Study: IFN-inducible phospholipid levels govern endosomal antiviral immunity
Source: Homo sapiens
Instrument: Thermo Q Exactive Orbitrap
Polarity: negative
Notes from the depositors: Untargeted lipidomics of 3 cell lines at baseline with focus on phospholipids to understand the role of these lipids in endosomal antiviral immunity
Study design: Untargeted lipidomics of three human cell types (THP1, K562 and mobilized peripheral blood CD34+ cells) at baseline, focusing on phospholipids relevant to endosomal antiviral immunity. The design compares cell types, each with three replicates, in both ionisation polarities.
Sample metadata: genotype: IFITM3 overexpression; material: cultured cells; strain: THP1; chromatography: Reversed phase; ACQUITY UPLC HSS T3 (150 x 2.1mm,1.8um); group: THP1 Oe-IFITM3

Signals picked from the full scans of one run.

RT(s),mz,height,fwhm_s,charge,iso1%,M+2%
393,422.1849,1.0e4,4,-,-,-
393,183.0774,5.2e3,56,-,-,-
393,220.9140,4.9e3,11,-,-,-
393,471.2689,1.2e4,3,-,-,-
393,194.0823,5.3e3,27,-,-,-
394,221.1552,3.2e4,5,1,22,-
394,415.2720,5.8e3,12,-,-,-
394,407.2667,5.2e3,5,-,-,-
395,307.1963,7.0e4,5,1,16,-
395,365.2382,5.1e4,4,1,19,-
395,552.3331,2.3e4,5,1,30,-
395,538.3173,1.9e4,5,1,30,-
396,225.1865,1.4e5,10,1,16,2
396,597.3074,4.7e4,5,1,31,-
396,317.8915,6.6e3,37,-,-,-
396,223.0204,5.9e3,50,-,-,-
397,483.2749,7.9e4,3,1,22,-
397,255.2476,6.2e3,27,-,-,-
397,217.1097,4.6e3,26,-,-,-
397,297.2447,8.8e4,27,1,20,-
397,522.2860,3.4e4,6,1,25,-
397,238.8707,1.1e4,39,-,-,-
397,321.2449,7.1e3,4,-,-,-
397,209.1186,4.6e3,46,-,-,-
398,509.2905,1.4e5,4,1,27,7
399,469.3188,1.4e4,3,-,-,-
399,461.1540,8.7e3,8,-,-,-
399,244.8980,7.7e3,18,-,-,-
399,440.1532,5.2e3,13,-,-,-
399,737.4633,4.6e3,7,-,-,-
399,249.1504,1.3e5,4,1,16,-
399,200.8590,2.7e4,29,-,-,-
399,183.0118,2.5e4,13,-,-,-
399,439.1269,1.9e4,12,1,26,-
399,479.1196,1.2e4,9,1,29,-
399,437.1787,9.0e3,10,-,-,-
399,192.8564,7.7e3,16,-,-,-
399,399.1569,7.2e3,11,-,-,-
399,557.3347,6.4e3,6,-,-,-
399,516.1624,5.9e3,12,-,-,-
399,245.8956,5.6e3,18,-,-,-
399,501.1490,5.6e3,7,-,-,-
399,311.2244,4.7e3,32,-,-,-
399,571.1958,4.6e3,11,-,-,-
400,407.1890,6.4e4,12,1,24,-
400,421.2048,6.3e4,10,1,22,-
400,489.1926,1.3e4,13,-,-,-
400,503.1318,8.5e3,4,-,-,-
400,679.4095,8.5e3,5,1,59,-
400,217.8787,8.3e3,17,-,-,-
400,323.2605,7.8e3,5,-,-,-
400,506.1822,7.6e3,9,-,-,-
400,497.1906,6.8e3,10,-,-,-
400,272.8619,6.6e3,38,-,-,-
400,172.8300,6.3e3,14,-,-,-
400,201.8592,6.3e3,20,-,-,-
400,391.0226,6.2e3,61,-,-,-
400,479.1636,5.7e3,10,-,-,-
400,483.1752,5.5e3,11,-,-,-
400,597.1680,5.0e3,10,-,-,-
401,424.1793,9.3e4,12,1,23,-
401,397.1605,2.0e4,11,-,-,-
401,701.3920,1.5e4,7,1,44,-
401,503.2083,1.1e4,9,-,-,-
401,263.2026,9.5e3,4,-,-,-
401,255.2199,7.0e3,138,-,-,-
401,437.1094,6.9e3,14,-,-,-
401,258.9017,6.7e3,28,-,-,-
401,515.1642,6.3e3,10,-,-,-
401,423.1844,6.2e3,10,-,-,-
401,423.1632,5.9e3,10,-,-,-
401,482.1384,5.7e3,9,-,-,-
401,475.2013,5.7e3,20,-,-,-
401,461.1977,5.5e3,6,-,-,-
401,268.2374,4.8e3,26,-,-,-
401,387.3245,4.6e3,13,-,-,-
401,687.3757,4.5e3,4,-,-,-
402,421.2410,1.2e4,10,-,-,-
402,190.8592,1.0e4,14,-,-,-
402,465.1294,6.7e3,57,-,-,-
402,264.1980,6.6e3,38,-,-,-
402,255.1361,5.0e3,7,-,-,-
402,1380.9952,4.8e3,6,-,-,-
402,503.2445,4.8e3,8,-,-,-
402,379.2708,4.8e3,14,-,-,-
402,150.0667,1.6e4,7,-,-,-
402,524.2801,8.4e3,3,-,-,-
402,242.8736,6.7e3,21,-,-,-
402,1027.6465,5.6e3,5,-,-,-
402,163.8399,5.5e3,8,-,-,-
403,214.1897,1.8e4,47,-,-,-
403,626.3495,8.0e3,3,-,-,-
403,983.6189,6.4e3,7,-,-,-
403,1013.6295,5.0e3,5,-,-,-
403,284.1961,4.8e3,22,-,-,-
404,585.3665,5.0e3,3,-,-,-
404,506.3797,4.9e3,31,-,-,-
405,450.2646,2.0e4,4,-,-,-
405,578.3492,1.6e4,4,1,42,-
405,564.3331,1.5e4,4,1,39,-
405,597.3074,1.5e4,5,1,28,-
405,243.1609,5.7e3,139,-,-,-
405,275.2027,2.6e4,5,1,22,-
405,285.2447,9.4e3,12,-,-,-
405,969.6042,7.9e3,7,1,43,-
405,338.2719,7.6e3,4,-,-,-
405,192.9114,6.7e3,22,-,-,-
405,315.8951,5.7e3,61,-,-,-
405,553.3367,5.3e3,4,-,-,-
405,253.1454,5.1e3,11,-,-,-
405,1165.9916,4.8e3,8,-,-,-
406,538.3172,1.5e4,5,-,-,-
406,443.3032,5.1e3,9,-,-,-
407,1180.0068,9.7e3,11,-,-,-
407,196.9944,5.8e3,32,-,-,-
408,925.5793,1.0e4,5,1,42,-
408,367.2327,9.6e3,17,-,-,-
408,939.5940,9.3e3,6,1,63,-
408,347.2605,8.4e3,3,-,-,-
408,192.1030,5.2e3,65,-,-,-
408,648.3420,1.5e5,4,1,35,9
408,653.3044,5.0e4,4,1,36,-
408,621.3224,2.9e4,3,1,33,33
408,557.3124,1.1e4,4,1,42,-
408,669.3793,1.1e4,3,-,-,-
408,409.2366,6.5e3,8,-,-,-
408,408.2538,5.9e3,6,-,-,-
408,403.1295,5.4e3,10,-,-,-
408,306.9084,5.2e3,9,-,-,-
410,387.0278,4.8e3,10,-,-,-
410,241.1202,4.5e3,10,-,-,-
410,881.5523,1.5e4,6,1,50,-
410,895.5678,1.2e4,7,1,58,-
410,192.1144,4.8e3,36,-,-,-
411,213.1863,1.2e5,599,-,-,-
411,417.2123,8.1e4,20,1,26,6
411,182.9885,4.8e3,9,-,-,-
412,524.2802,2.9e4,4,1,27,-
412,500.2806,2.8e4,5,1,24,-
412,150.0667,1.8e4,12,-,-,-
412,223.0204,6.1e3,85,-,-,-
412,373.0117,4.8e3,12,-,-,-
412,204.1144,4.7e3,9,-,-,-
412,837.5253,1.3e4,8,1,49,-
412,220.9964,4.6e3,12,-,-,-
413,851.5411,1.7e4,7,1,46,-
413,583.3309,1.5e4,4,-,-,-
413,588.3336,9.8e3,4,-,-,-
413,602.3492,8.5e3,4,-,-,-
413,355.2870,6.0e3,8,-,-,-
414,429.2875,2.6e4,8,1,24,-
414,305.0244,6.0e3,38,-,-,-
414,448.1392,5.1e3,17,-,-,-
414,416.0238,4.6e3,28,-,-,-
414,476.2803,2.2e4,4,-,-,-
414,407.2223,1.3e4,14,-,-,-
414,234.8728,8.6e3,70,-,-,-
414,452.9558,4.5e3,19,-,-,-
415,495.3708,7.7e3,3,-,-,-
415,209.1299,4.5e3,8,-,-,-
415,471.3345,4.5e3,7,-,-,-
416,425.2598,1.3e5,4,1,22,-
416,323.2606,1.3e4,5,-,-,-
416,585.3074,7.2e3,4,-,-,-
416,249.0785,5.2e3,12,-,-,-
417,807.5155,2.0e4,6,1,40,-
417,793.4992,1.6e4,7,1,42,-
417,571.3514,1.3e4,6,1,36,-
417,540.3329,1.0e4,4,-,-,-
417,526.3171,6.3e3,5,-,-,-
417,450.2647,5.4e3,4,-,-,-
417,236.9929,4.7e3,12,-,-,-
418,564.3333,5.5e4,5,1,36,-
418,313.2399,2.0e4,7,1,19,-
418,585.3671,1.0e4,9,-,-,-
419,578.3491,5.7e4,5,1,31,-
419,763.4885,1.9e4,6,1,50,-
419,408.2538,6.6e3,7,-,-,-
419,255.2474,6.0e3,9,-,-,-
419,449.3291,4.7e3,17,-,-,-
420,469.2859,7.4e4,4,1,23,-
420,150.0666,1.6e4,3,-,-,-
420,749.4729,1.6e4,7,1,42,-
420,210.8490,4.6e3,9,-,-,-
421,165.0406,2.5e4,4,-,-,-
421,520.3509,5.9e3,4,-,-,-
421,461.3293,5.5e3,3,-,-,-
421,325.1753,4.7e3,9,-,-,-
421,232.9662,4.6e3,30,-,-,-
422,251.2026,2.8e4,5,1,19,-
422,475.3445,6.6e3,5,-,-,-
422,371.1573,5.6e3,18,-,-,-
422,158.9777,5.2e3,6,-,-,-
423,500.2806,9.1e4,4,1,32,5
423,513.3123,3.8e4,4,1,25,-
423,150.0667,1.3e4,5,-,-,-
423,526.2963,2.2e4,5,1,30,-
423,719.4621,1.6e4,7,1,61,-
423,705.4462,9.7e3,9,1,61,-
423,271.1927,4.6e3,31,-,-,-
